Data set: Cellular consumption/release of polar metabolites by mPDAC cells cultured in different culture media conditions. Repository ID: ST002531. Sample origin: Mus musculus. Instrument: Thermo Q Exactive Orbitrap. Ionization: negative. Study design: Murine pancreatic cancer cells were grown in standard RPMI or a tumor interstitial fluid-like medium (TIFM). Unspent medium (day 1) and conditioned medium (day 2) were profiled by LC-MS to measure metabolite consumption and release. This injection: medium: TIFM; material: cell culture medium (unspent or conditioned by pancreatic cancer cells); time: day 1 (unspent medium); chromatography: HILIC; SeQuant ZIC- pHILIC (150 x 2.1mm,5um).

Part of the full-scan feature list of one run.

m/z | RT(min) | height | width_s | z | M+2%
216.983 | 12.61 | 9.1e4 | 10 | - | -
184.970 | 12.61 | 3.7e4 | 58 | - | -
244.967 | 12.61 | 2.7e4 | 24 | - | -
865.175 | 12.61 | 2.6e4 | 21 | - | -
196.897 | 12.61 | 2.2e4 | 8 | - | -
348.906 | 12.63 | 1.3e5 | 6 | - | -
271.927 | 12.63 | 6.4e4 | 7 | - | -
166.959 | 12.63 | 4.7e4 | 35 | - | -
116.026 | 12.63 | 3.9e4 | 7 | - | -
252.917 | 12.65 | 6.2e4 | 11 | - | -
77.015 | 12.65 | 5.6e4 | 25 | - | -
272.924 | 12.65 | 5.1e4 | 8 | - | -
115.922 | 12.65 | 3.1e4 | 15 | - | -
258.923 | 12.67 | 6.1e4 | 35 | - | -
442.966 | 12.67 | 4.1e4 | 6 | - | -
76.342 | 12.67 | 2.1e4 | 6 | - | -
450.952 | 12.69 | 2.0e5 | 13 | 1 | -
174.939 | 12.69 | 1.4e5 | 7 | - | -
112.013 | 12.69 | 7.8e4 | 7 | - | -
449.955 | 12.69 | 6.2e4 | 10 | - | -
384.525 | 12.69 | 3.1e4 | 10 | - | -
216.911 | 12.71 | 1.7e5 | 12 | - | -
118.943 | 12.71 | 9.6e4 | 12 | - | -
378.994 | 12.71 | 8.5e4 | 16 | - | -
173.018 | 12.71 | 8.2e4 | 7 | - | -
359.005 | 12.71 | 6.5e4 | 8 | - | -
124.003 | 12.71 | 2.6e4 | 18 | - | -
191.006 | 12.73 | 1.8e5 | 19 | - | -
190.997 | 12.73 | 1.3e5 | 6 | - | -
301.016 | 12.73 | 1.2e5 | 13 | - | -
296.993 | 12.73 | 1.0e5 | 11 | - | -
172.972 | 12.73 | 6.3e4 | 33 | - | -
135.032 | 12.73 | 3.5e4 | 26 | - | -
97.521 | 12.73 | 2.9e4 | 11 | - | -
134.037 | 12.75 | 1.1e5 | 16 | - | -
423.976 | 12.75 | 9.9e4 | 10 | - | -
196.925 | 12.75 | 9.8e4 | 5 | - | -
553.767 | 12.75 | 6.9e4 | 10 | - | -
90.972 | 12.75 | 6.8e4 | 16 | - | -
245.159 | 12.75 | 4.8e4 | 23 | - | -
